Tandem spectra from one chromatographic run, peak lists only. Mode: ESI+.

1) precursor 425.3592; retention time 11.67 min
125.9873|11
141.9913|15
153.0206|16
158.9924|20
167.0150|12
170.9944|27
172.9924|14
173.0236|15
174.9892|26
176.9873|14
178.9822|14
184.9868|19
187.0033|17
187.0236|15
189.0020|17
198.9999|19
200.9918|12
203.0222|12
205.0135|15
223.1008|11
231.0509|12
281.1064|14
289.1406|17
301.1405|14
359.2204|16
379.2226|12
397.2304|16
425.3589|100

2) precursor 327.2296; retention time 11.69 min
115.9628|20
118.9642|10
135.1160|8
169.8734|8
192.8738|31
202.8666|9
210.8840|13
212.8766|9
215.8900|28
217.8906|11
218.8799|9
220.8673|10
227.0298|9
228.8891|11
230.8690|19
232.8633|9
233.8966|20
235.8935|9
238.8807|11
239.8799|11
243.8862|11
244.1086|10
244.8887|9
245.8829|11
261.8998|11
325.1395|8
325.2142|20
327.2297|100

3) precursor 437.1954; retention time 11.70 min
96.8812|9
108.9011|10
116.9907|12
135.1160|10
142.9977|11
156.9849|9
158.9946|11
167.0099|10
173.0515|13
174.9942|11
176.0637|9
177.0065|15
181.0598|17
181.0972|9
189.0443|12
192.0350|13
211.0811|9
217.0351|10
225.0365|10
267.1086|15
299.1709|11
317.1531|9
321.1482|10
349.9503|10
391.1659|11
401.2725|9
405.2841|9
437.1922|100

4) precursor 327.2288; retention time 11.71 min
115.9645|19
116.9709|18
118.9752|10
126.9686|12
169.0066|9
173.0200|8
177.8643|8
190.0211|9
192.8732|14
194.8697|15
210.8820|14
215.8844|15
216.8915|9
220.8732|16
222.8615|13
230.8708|16
233.8996|23
235.8920|17
238.8774|15
240.8747|18
243.8858|12
245.0296|8
245.8753|10
246.9022|8
261.8962|16
284.2939|13
325.2127|29
327.2288|100

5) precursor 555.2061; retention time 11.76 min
87.0040|12
89.0611|14
107.9613|11
118.9791|10
142.9362|12
169.0815|12
171.0048|11
177.1096|10
188.0234|9
225.0453|10
229.1551|10
249.1467|12
298.0990|9
314.1337|10
327.2204|17
329.2345|10
342.3761|10
378.9666|12
387.2966|10
417.1910|10
421.2323|11
430.8946|10
459.0769|10
515.4896|11
552.3425|10
552.4363|9
553.2662|26
555.2032|100

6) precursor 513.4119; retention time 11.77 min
90.9734|12
134.1036|14
186.0119|10
189.1234|11
204.0763|11
212.0235|10
246.2530|11
255.1945|10
256.2648|14
257.2660|15
267.1208|10
273.7959|9
283.1169|11
283.2613|21
284.1490|11
299.1991|11
313.1024|9
317.1851|11
330.1983|9
342.8913|10
343.2217|17
360.0054|9
369.8019|12
375.1301|9
385.2925|10
393.0408|10
467.1832|10
513.4109|100

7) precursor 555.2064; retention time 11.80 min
185.0426|9
197.0167|6
212.2375|8
228.9054|6
229.0618|6
230.0798|6
233.0744|7
251.1745|7
254.1603|6
255.1563|7
273.9439|6
299.2707|8
301.0992|8
311.0656|7
335.2161|7
343.2345|7
356.1687|6
388.1459|6
409.1949|8
416.1719|6
441.2216|7
442.1699|7
469.2347|6
495.2659|7
517.1427|8
540.1573|7
553.2437|10
555.2112|100

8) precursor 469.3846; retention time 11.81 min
140.0687|6
153.9635|6
169.0324|7
169.0970|6
174.0543|6
176.9853|8
178.9981|7
181.0276|6
181.0463|13
184.8966|6
185.0140|11
189.0079|12
196.0664|6
197.0585|6
208.0796|6
239.1186|8
265.1557|7
292.2321|6
337.1714|7
339.2350|7
357.1856|6
397.2885|6
409.2555|7
427.1768|6
429.2004|6
466.2469|6
466.5318|7
469.3847|100

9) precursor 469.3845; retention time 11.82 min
109.0608|6
113.1209|6
117.9579|6
120.0526|6
126.9865|7
154.0869|8
161.0100|7
167.0072|6
167.0507|6
174.9846|9
191.0033|11
195.9913|6
199.0222|6
199.0587|6
214.0806|7
217.0105|7
227.0404|6
228.0431|6
243.0599|7
259.0927|7
261.0866|6
263.0334|6
336.1302|7
337.1806|7
339.1783|7
359.1799|7
431.2413|7
469.3860|100

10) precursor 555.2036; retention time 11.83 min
140.0752|11
183.1439|9
211.0348|9
211.1503|8
215.0414|8
249.0306|7
279.1335|7
284.0367|8
295.9237|8
304.8428|8
305.0024|8
327.2251|8
330.2343|8
339.1179|7
341.1011|9
355.2952|8
359.0330|8
418.2026|7
438.7200|8
439.4865|7
445.0881|7
462.2169|7
464.0992|7
512.8619|8
527.2310|8
542.3724|8
553.2584|18
555.2082|100

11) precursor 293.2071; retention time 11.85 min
76.9362|6
95.0934|5
109.0671|5
115.9642|100
116.9697|6
117.9595|41
118.9610|6
119.0551|5
119.0843|6
119.9556|9
130.9959|6
133.9735|23
157.1717|6
194.1314|6
201.1141|6
206.1688|5
211.0724|5
211.9452|5
216.8847|6
229.9553|14
230.9611|6
231.9429|7
235.8991|6
239.9617|6
247.9719|8
262.2250|5
264.1921|5
291.1819|6

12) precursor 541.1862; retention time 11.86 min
131.0482|9
144.9922|9
175.0392|12
181.9516|11
204.0110|9
211.0313|10
214.0138|10
215.9782|13
255.0485|10
275.1528|10
285.0360|9
285.1031|10
290.1124|9
293.0177|10
311.3007|13
313.2995|9
325.2101|15
327.2274|13
356.0939|11
356.1314|9
373.1256|11
373.2231|9
379.0868|13
403.8161|9
427.1455|13
428.1471|9
507.8865|9
541.1869|100

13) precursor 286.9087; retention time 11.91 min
76.9588|18
100.9574|26
115.9632|100
116.9747|26
117.9589|62
126.9698|28
133.9762|26
173.1338|20
174.8641|39
176.8550|20
192.8720|81
194.8676|22
202.8667|21
203.8652|26
210.8823|64
211.8890|25
212.8786|59
215.8895|69
217.8875|46
220.8705|46
222.8692|21
228.8947|32
230.8731|30
230.8873|33
233.9011|50
235.8998|31
238.8795|18
240.8754|34

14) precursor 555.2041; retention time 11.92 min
169.1514|10
181.0517|10
203.1006|9
208.1284|10
215.1289|9
251.1588|10
259.0608|11
259.1056|12
264.1371|12
285.0493|11
285.1433|9
287.1136|9
299.1605|10
308.1697|12
341.2113|9
359.1235|9
395.1480|10
400.7549|9
416.1727|13
459.0898|11
510.8698|9
511.3820|10
527.2083|10
527.4136|11
552.6346|10
553.2029|9
553.3240|9
555.2062|100

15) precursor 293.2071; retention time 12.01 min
115.9638|100
116.9649|8
117.9594|80
119.9571|38
120.9605|10
125.9593|8
128.9632|9
133.9738|18
153.0918|9
153.9711|8
159.1266|9
167.9875|8
168.0082|8
195.9609|9
208.8634|9
219.0829|13
223.0313|9
229.9527|19
230.1343|10
232.1136|9
246.1003|7
247.9537|10
248.0813|9
248.2160|9
249.8817|10
285.8925|11
286.0303|9
293.2057|8

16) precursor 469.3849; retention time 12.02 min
90.9773|9
140.0024|9
140.9825|11
142.0537|9
153.0254|9
156.9675|12
160.9925|9
177.0105|10
185.0072|9
187.0164|9
188.0127|9
188.9822|13
189.0098|9
198.0170|10
205.0149|11
227.0568|9
229.1824|10
254.8074|9
257.2342|10
266.0533|9
299.1539|9
318.2057|10
331.1962|9
332.2461|10
340.1622|10
401.0935|9
418.7967|22
469.3849|100

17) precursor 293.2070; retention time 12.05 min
76.9382|12
93.0671|12
95.0488|10
100.9575|10
115.9642|100
116.9701|13
117.9601|100
119.9564|26
125.9583|10
133.9735|28
134.9798|11
140.9848|9
190.1007|9
191.0144|9
192.9975|10
193.1273|10
209.1305|9
211.9494|12
213.1104|11
215.9957|9
216.8877|17
229.9543|9
230.9676|9
246.2219|9
247.9748|16
249.9724|10
274.2468|10
291.2884|9

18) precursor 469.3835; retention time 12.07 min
79.0549|8
128.9585|7
130.9989|9
151.0082|11
153.0267|8
169.0119|7
170.0080|7
174.9970|7
178.9794|7
185.0118|10
189.0163|12
191.0077|12
198.9987|10
199.0041|7
201.0209|7
202.0199|7
211.0378|7
213.0319|7
232.0891|11
243.0877|7
263.0978|7
267.1402|7
275.1789|7
297.0052|7
315.1788|11
343.2299|7
467.5337|10
469.3843|100

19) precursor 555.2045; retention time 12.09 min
138.0500|11
140.9140|11
156.0027|9
176.0637|11
177.0621|9
182.1849|9
213.0204|10
215.0211|10
217.0604|11
223.0846|11
229.1500|10
233.0897|12
251.1557|11
255.0594|15
261.0386|12
299.2019|8
326.0792|8
329.2203|10
341.9940|8
350.2664|10
370.1841|9
391.1438|9
402.2766|11
407.0909|13
491.2709|9
553.3500|9
553.6450|9
555.2076|100

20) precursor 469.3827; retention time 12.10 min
132.1016|9
141.0981|9
146.9133|9
147.1278|13
174.9998|9
176.9986|12
179.0381|11
184.0301|9
185.0129|23
199.0012|9
200.9955|11
213.0437|9
216.9169|10
219.0316|11
246.0753|10
248.0937|9
261.9290|10
267.1746|10
278.9942|10
332.9710|9
337.1660|10
342.1815|13
343.2191|11
355.2627|9
357.1944|19
467.2570|9
467.5414|16
469.3892|100

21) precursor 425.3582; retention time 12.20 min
126.9688|14
131.0038|15
142.9986|12
143.0265|12
154.0128|11
158.9934|16
167.0362|16
169.0137|11
170.9957|31
174.9892|32
176.9904|23
181.0008|13
183.0488|11
185.0118|16
186.9834|18
189.0012|16
190.9958|16
195.0644|16
199.0013|11
199.0297|16
201.0491|11
213.1247|11
265.1346|11
285.8485|12
287.2684|14
342.2012|12
423.2477|11
425.3581|100

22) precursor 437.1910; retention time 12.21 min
149.0167|12
151.0253|12
160.9595|10
177.0048|10
177.1387|12
182.0587|11
186.9999|10
199.0048|10
199.0397|14
201.0113|15
201.1055|16
206.0830|10
210.0887|9
211.0054|10
233.9795|11
255.1340|10
257.0936|9
279.1301|12
293.2115|10
301.2094|10
303.1999|9
311.1459|10
325.2058|14
371.2501|16
393.2166|10
419.2315|11
435.3227|24
437.1958|100

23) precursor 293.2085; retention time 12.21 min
78.9295|12
90.9734|10
115.9641|87
117.0637|9
117.9590|100
118.9661|9
119.9509|15
121.9527|12
125.9604|10
126.9663|8
133.9718|17
135.9792|13
145.0926|9
148.0671|11
156.9847|8
181.1265|10
207.1974|8
210.9943|9
211.9482|8
223.0132|8
226.8589|8
229.9567|20
231.9498|12
235.0998|9
236.1127|9
248.1248|10
264.2016|9
280.1838|21

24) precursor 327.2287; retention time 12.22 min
81.0683|7
98.9800|7
115.9660|11
116.9728|11
117.9609|11
143.0884|6
147.0795|6
184.9777|9
192.8724|14
194.8672|11
202.8727|10
205.8690|6
210.8841|17
212.8841|10
218.8812|6
219.8889|11
227.0221|10
230.8674|13
233.8955|14
234.0830|6
235.9008|12
238.8791|7
240.8685|18
243.8833|13
261.8880|8
263.8852|8
325.2137|18
327.2308|100

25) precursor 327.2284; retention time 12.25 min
84.9490|6
98.9632|6
102.0850|6
115.9620|6
117.9651|17
118.9677|8
133.9781|9
179.0301|6
194.8788|7
210.8787|10
212.8831|10
215.8862|12
216.8964|7
217.8885|16
220.8682|10
221.8721|6
230.8926|10
231.8561|6
233.8996|11
234.8988|11
235.7982|7
238.8814|19
243.8912|7
245.8804|18
261.8933|6
263.8958|11
325.2151|11
327.2293|100

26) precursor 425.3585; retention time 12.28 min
120.9669|14
132.9964|13
141.0013|12
141.0184|18
142.9958|11
149.0338|11
158.9947|11
164.9816|20
167.0346|11
168.0453|14
170.9899|19
173.0054|30
174.9867|12
177.0037|12
179.0240|11
184.9825|22
185.0131|15
186.9776|19
187.0142|12
189.0103|22
199.0287|17
202.0284|12
203.0224|17
205.0657|11
215.0589|15
241.0699|15
423.1913|12
425.3603|100

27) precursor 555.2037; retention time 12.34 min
140.0354|8
156.0624|10
169.0869|7
172.1533|8
199.0478|7
212.9887|6
229.1524|7
233.0789|7
245.0819|7
256.0593|6
263.1466|9
272.0591|8
272.9552|8
277.0853|9
283.1768|7
302.1215|8
302.2632|8
311.2870|6
317.1890|7
319.2137|8
360.1945|19
369.0381|7
421.1351|7
508.2813|7
552.3658|6
553.2528|9
553.5002|7
555.2059|100

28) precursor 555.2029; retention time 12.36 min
81.0451|10
211.1566|8
222.0380|10
225.1111|8
226.0187|8
245.1222|13
256.2691|9
257.1673|8
263.1369|9
283.2636|8
287.2216|10
288.8207|8
299.1952|11
314.1024|10
326.2206|8
343.2067|12
345.1258|9
346.1347|8
352.2821|8
376.1784|9
380.1598|9
382.0962|8
420.2013|10
429.9755|9
511.3735|11
552.2863|9
553.2485|11
555.2078|100

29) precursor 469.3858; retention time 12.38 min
82.9475|5
131.0005|6
140.0719|6
142.9958|8
173.0279|6
182.0669|7
185.0481|5
203.0667|7
211.1013|6
215.0940|6
217.0357|6
237.9644|6
272.0589|6
284.2479|7
287.1776|8
297.1219|6
301.2081|8
311.0834|6
333.1494|6
337.1650|9
341.1711|6
359.1989|6
399.0577|5
421.2547|7
466.5317|7
467.2415|6
467.5222|6
469.3860|100

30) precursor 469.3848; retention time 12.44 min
123.1278|11
128.9902|8
151.0157|8
157.0123|8
167.0370|13
174.9838|8
185.0211|8
185.0697|8
187.0028|8
195.0936|8
197.0670|8
201.0127|9
201.0465|8
204.9206|9
240.0541|9
261.9354|10
269.2368|8
287.1744|8
320.2584|9
328.1536|8
339.1145|11
355.1418|10
401.1382|8
421.2399|8
429.2625|10
466.5427|12
467.5516|8
469.3842|100

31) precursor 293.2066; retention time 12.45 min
86.9503|8
98.9602|9
107.0834|9
115.9638|100
116.9778|12
117.9611|49
117.9839|8
118.9640|10
119.9532|15
122.1065|10
125.9584|8
133.9348|11
133.9750|13
161.0909|10
167.0767|9
195.1047|10
198.0813|9
211.9516|18
216.8760|11
229.9554|16
231.9504|8
236.8527|10
246.1065|11
261.0997|9
276.1066|10
280.1375|8
291.2321|10
291.2681|18

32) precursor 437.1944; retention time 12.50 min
137.8540|10
140.0660|11
146.0282|11
151.1453|9
166.0225|10
181.9491|10
184.9969|13
188.9989|9
201.0213|11
202.1502|11
217.0372|10
233.0747|13
255.0635|11
267.1095|25
268.1162|11
287.1578|14
299.0990|11
301.2687|10
303.1201|10
312.7090|11
327.2258|13
331.1865|11
368.2404|12
395.1643|10
400.1747|10
435.2352|10
435.3095|10
437.1931|100

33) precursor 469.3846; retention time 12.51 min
116.0789|8
165.0278|9
169.0069|17
174.9948|8
175.0395|11
177.0227|8
179.1181|9
185.0159|8
189.0022|8
198.9133|9
223.0968|9
243.1255|11
257.0878|9
271.0647|9
287.1759|9
301.2052|8
326.1910|9
337.1735|8
339.1515|11
341.1936|8
343.1828|8
351.2535|8
358.1888|10
383.2164|8
425.1670|9
466.5457|12
467.5336|12
469.3859|100

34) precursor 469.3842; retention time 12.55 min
109.1024|7
119.9764|6
140.0709|6
140.9848|6
160.0203|7
169.0350|6
170.9723|9
171.0724|7
199.0251|8
201.0182|6
203.0246|6
205.0059|6
243.0661|7
249.0934|6
255.0871|6
287.1709|8
315.1845|6
332.1444|7
338.1194|6
339.1730|6
359.1845|10
360.1148|6
382.1386|6
384.3294|6
441.3094|7
466.5247|8
467.5438|12
469.3880|100

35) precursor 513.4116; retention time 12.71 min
117.9926|9
140.0800|7
151.0084|8
153.1237|9
178.1535|8
187.1442|11
217.0780|9
237.8755|9
241.0437|7
274.2732|8
285.8152|7
291.1324|10
315.1882|8
316.8632|10
327.2177|9
328.2005|10
333.1960|9
343.2183|18
343.2560|9
348.1567|8
349.2702|8
399.1143|7
406.0730|8
414.2530|8
419.1994|8
431.8156|7
489.8182|7
513.4118|100

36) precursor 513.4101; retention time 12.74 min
85.1196|11
158.9646|12
202.0258|11
210.1063|10
244.9231|9
256.2570|16
274.2767|11
283.2563|21
284.2598|9
284.3085|10
287.1779|10
309.1846|10
311.9642|10
327.2179|9
328.2389|9
336.8016|9
343.2189|17
373.2196|11
379.1107|9
385.2071|10
386.1674|9
419.1834|11
429.1475|9
443.1408|10
467.1279|14
471.7879|10
511.4008|9
513.4119|100

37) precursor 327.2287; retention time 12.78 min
93.0709|5
100.9575|5
115.9649|6
116.9778|5
117.9590|5
126.9776|5
133.9743|4
136.1160|5
179.0061|4
192.8745|12
202.8696|6
210.8872|10
215.8870|12
216.8929|4
220.8673|5
222.8568|4
222.8705|4
230.8699|8
233.8983|13
238.8804|6
247.8934|5
251.9051|6
261.8896|10
263.8848|5
282.0704|5
283.2077|5
325.2107|7
327.2303|100

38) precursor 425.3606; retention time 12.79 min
117.9947|10
131.0050|11
143.0116|11
145.0137|10
147.0182|11
152.9905|10
155.0507|10
160.9773|12
167.0446|13
170.9929|16
178.9962|12
184.9880|17
185.0136|16
187.0026|12
188.0126|10
189.0016|16
199.0020|16
213.0581|10
219.2123|10
222.1148|10
227.0687|10
230.0738|10
239.1894|10
254.1699|10
255.0834|10
423.2493|15
423.2789|13
425.3629|100

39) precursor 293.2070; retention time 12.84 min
76.9362|16
78.9296|12
98.9623|11
105.0731|11
115.9645|100
116.9719|9
117.9597|81
118.9576|9
119.9536|23
122.9691|10
133.9801|10
135.9701|20
143.0767|9
163.1105|9
165.1299|9
178.1377|11
207.1405|11
211.9429|10
213.0555|10
213.9500|11
229.9521|13
247.1087|12
247.9690|11
250.1269|10
254.2748|9
270.1641|12
274.1878|9
291.2250|9

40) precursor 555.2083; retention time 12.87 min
101.0653|12
133.0835|9
134.0829|11
159.0061|10
190.8990|10
222.0851|10
223.0222|11
229.1593|10
233.0865|10
248.1155|10
251.0895|10
261.1638|12
275.0439|10
301.2407|12
327.2213|11
333.1704|9
343.1638|10
343.2175|10
344.2324|13
357.1861|10
382.8150|11
395.2665|15
421.2324|10
451.0080|13
494.0768|9
527.1901|11
538.3710|10
555.2045|100

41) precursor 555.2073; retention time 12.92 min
90.9773|20
132.1063|16
174.0178|12
219.1124|12
231.0640|13
233.0807|14
237.1374|12
255.0518|12
257.1226|11
263.1336|12
272.1705|14
277.1745|15
317.1499|12
321.2446|12
327.2182|22
339.1951|13
369.7599|12
371.8767|11
376.0974|13
387.2070|12
416.1771|17
429.1474|14
460.4541|16
529.5481|14
552.6210|12
553.2637|25
553.3831|14
555.2087|100

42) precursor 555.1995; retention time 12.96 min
90.9773|87
136.0929|77
140.0659|64
169.0894|65
217.0546|80
233.1171|84
258.9586|87
279.9813|80
285.0999|62
287.1846|84
313.1800|78
313.2257|70
315.1530|68
319.8850|68
331.0660|61
335.0236|77
351.2457|82
359.2179|62
395.3182|93
419.1710|68
420.2216|87
441.3265|62
468.2497|73
474.2909|69
539.6129|80
540.5922|80
552.6393|100
553.2708|84

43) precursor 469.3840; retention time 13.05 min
87.0431|8
96.0748|8
99.9713|11
133.0882|8
141.0273|11
154.0302|8
159.0137|9
170.0964|7
173.0071|8
184.8994|8
184.9832|12
209.0731|7
215.1086|8
217.2040|9
223.0906|7
259.1825|7
283.1732|8
288.1521|7
292.9736|8
301.2119|12
323.1212|7
343.2256|13
361.0625|7
361.1720|10
433.4612|8
466.5377|13
467.5631|8
469.3869|100

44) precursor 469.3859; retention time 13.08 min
138.9695|8
158.9662|7
162.1295|7
174.9999|7
181.1509|9
191.0145|7
199.0048|14
212.2003|8
213.0293|8
216.2764|7
227.0629|7
237.1030|7
259.1314|7
283.1332|7
287.1611|8
296.3483|7
322.1859|9
327.2255|8
333.1998|7
335.1620|11
337.1579|9
340.1697|7
342.1523|7
357.1940|7
376.2632|8
423.1811|8
425.1256|8
469.3846|100

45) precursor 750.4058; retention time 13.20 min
133.0833|9
202.0621|4
247.2002|5
252.8941|5
288.1609|6
346.2452|5
373.2259|6
387.2062|4
395.1001|4
406.3327|4
414.2442|5
422.1422|4
423.2006|4
437.1721|4
444.1571|4
476.1358|5
500.1478|5
523.1989|5
610.4030|4
656.3233|4
693.3380|6
709.3767|100
710.3773|43
711.3800|46
712.3707|10
713.3739|6
747.4588|7
750.3948|5

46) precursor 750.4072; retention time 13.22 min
95.0798|5
127.1031|5
140.0658|5
148.0865|4
161.0807|4
165.0914|7
205.1084|5
210.1608|5
247.2147|4
277.1082|4
320.2511|5
327.2241|11
373.2294|10
436.1592|5
653.3182|9
694.3181|5
695.3259|9
709.3771|100
710.3830|53
711.3849|46
711.5604|5
712.3675|9
712.3778|6
712.3957|12
713.3788|7
714.5446|5
715.6395|4
747.3892|4

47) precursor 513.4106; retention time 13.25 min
107.9676|10
139.9930|9
140.0655|10
161.0126|11
161.0959|9
184.8805|10
192.0240|14
192.0598|9
213.0118|10
237.0024|11
256.2596|24
283.7154|9
288.0708|9
296.1360|10
341.0720|9
343.2159|16
343.2285|13
345.2108|11
366.4381|10
367.7940|9
379.1488|9
408.1344|9
445.1303|10
467.1319|9
467.2221|10
507.5373|9
511.1532|9
513.4113|100

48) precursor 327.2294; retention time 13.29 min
111.1110|6
115.9622|14
116.9669|9
117.9594|6
151.1306|5
158.9743|7
168.0648|6
170.9920|8
174.0204|7
192.8712|6
196.8774|6
202.8720|6
210.8844|7
212.8775|7
215.8897|14
216.8862|9
217.8888|8
222.8679|7
228.8970|9
230.9008|6
231.8684|11
233.9005|10
235.9041|9
261.8942|7
281.1480|6
284.2916|8
325.2140|9
327.2296|100

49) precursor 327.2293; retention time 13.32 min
112.8822|6
115.9631|8
117.9575|12
130.0490|6
133.9702|5
173.9967|5
174.8670|7
193.8700|5
210.8840|7
212.8551|6
215.8915|11
217.8867|5
220.8700|7
222.8640|5
230.8608|9
232.8603|6
233.8988|14
235.8941|8
240.8837|11
245.8821|9
258.2841|5
259.2049|5
261.8892|5
285.1804|5
285.2106|5
304.0314|5
325.2134|10
327.2292|100

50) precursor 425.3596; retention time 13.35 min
91.0569|13
132.9964|11
143.9839|11
145.0090|11
155.0079|12
158.9711|12
169.0325|11
173.0541|12
174.9910|15
183.0201|12
184.9889|10
185.0103|16
185.0508|12
188.0290|11
195.0575|11
201.0016|11
202.0426|10
203.0239|11
229.0680|10
259.1569|10
277.1943|16
286.8949|11
313.1483|12
339.1795|12
341.1925|14
347.1634|11
355.1905|11
425.3575|100

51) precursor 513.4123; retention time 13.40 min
133.0881|10
140.0846|10
143.0860|10
147.0120|12
150.0303|10
182.1553|9
191.0335|9
211.1047|9
256.2598|15
259.0929|11
283.2661|49
284.2569|9
308.9343|9
311.2990|18
315.1864|9
322.2176|9
327.2286|9
328.2383|17
336.7938|10
342.2143|10
343.2180|28
344.2434|10
357.2086|9
358.2011|9
444.1617|10
511.3864|9
511.4583|9
513.4128|100

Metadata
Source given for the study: environmental samples
Acquired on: maXis
Preparation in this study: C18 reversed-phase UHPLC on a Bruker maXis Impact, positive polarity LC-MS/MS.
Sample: setting: cave; material: bacterial isolate
Dataset: Cave Bacteria Metabolic Profiling
MassIVE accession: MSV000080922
